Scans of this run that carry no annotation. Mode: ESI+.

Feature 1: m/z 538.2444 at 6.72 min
104.1071 14
184.0740 19
213.9400 30
213.9550 6
213.9588 7
215.9569 66
228.9415 7
269.9666 6
271.9832 100
272.0057 4

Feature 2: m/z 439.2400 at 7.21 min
56.9653 2
319.1947 100
320.1991 12
337.2055 78
338.2089 11
393.2338 6
402.2900 3
403.3871 2

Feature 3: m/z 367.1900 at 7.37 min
116.9721 41
116.9846 26
145.0161 16
173.0113 46
174.9899 66
177.0063 40
181.0527 16
189.0057 63
303.1469 100
321.1578 54

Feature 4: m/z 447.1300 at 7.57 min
79.9232 5
90.9769 100
98.9843 26
134.9820 6
155.0104 66
183.0420 77
256.2705 5
299.1972 7
308.7991 6
435.2722 5

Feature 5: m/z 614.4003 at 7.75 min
55.9349 20
71.9298 7
72.9375 15
90.9479 16
275.0738 16
277.0893 14
278.0959 11
332.1416 7
334.1595 100
335.1649 13

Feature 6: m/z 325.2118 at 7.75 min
184.8895 10
289.8036 5
325.2122 100

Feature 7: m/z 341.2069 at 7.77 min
57.0703 11
62.9822 26
174.1137 7
178.9830 9
192.0036 14
192.9988 43
193.1380 8
207.0145 7
323.1947 9
341.2070 100

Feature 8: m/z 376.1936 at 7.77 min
55.9350 4
275.8033 3
331.1360 6
333.1510 19
334.1621 13
335.1674 100
336.1700 15

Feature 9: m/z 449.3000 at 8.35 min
53.0213 5
68.8895 6
98.9843 42
155.0109 95
183.0421 100

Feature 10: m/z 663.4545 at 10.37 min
57.0703 35
126.0566 5
327.0791 60
383.1423 64
439.2044 76
495.2667 100
496.2681 7
551.3302 46
552.3332 8
607.3930 25

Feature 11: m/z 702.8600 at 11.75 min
90.9767 68
95.0644 5
158.9641 73
184.0733 48
226.9517 100
362.9266 8
379.1205 6

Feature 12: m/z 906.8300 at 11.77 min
90.9768 46
158.9644 52
226.9520 100
226.9745 3
362.9282 14
430.9123 10

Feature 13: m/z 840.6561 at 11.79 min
90.9767 56
158.9644 59
159.9679 3
226.9520 100
227.9550 23
228.9564 10
362.9275 12
363.9301 3
364.9350 3
430.9122 4

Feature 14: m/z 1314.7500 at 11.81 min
90.9768 35
158.9641 34
226.9520 100
305.8087 4
362.9265 8
388.0686 4
430.9115 5
549.3471 4
709.1322 4
1164.9575 4

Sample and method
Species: Mus musculus
Mass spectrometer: Q Exactive
Preparation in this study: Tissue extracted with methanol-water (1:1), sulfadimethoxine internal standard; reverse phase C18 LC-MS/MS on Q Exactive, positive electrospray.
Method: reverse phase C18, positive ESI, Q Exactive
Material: ileum
Extract: methanol-water (1:1)
Dataset: ABX 3D Mouse Plates 1-16
Keywords: 3DMouse
Repository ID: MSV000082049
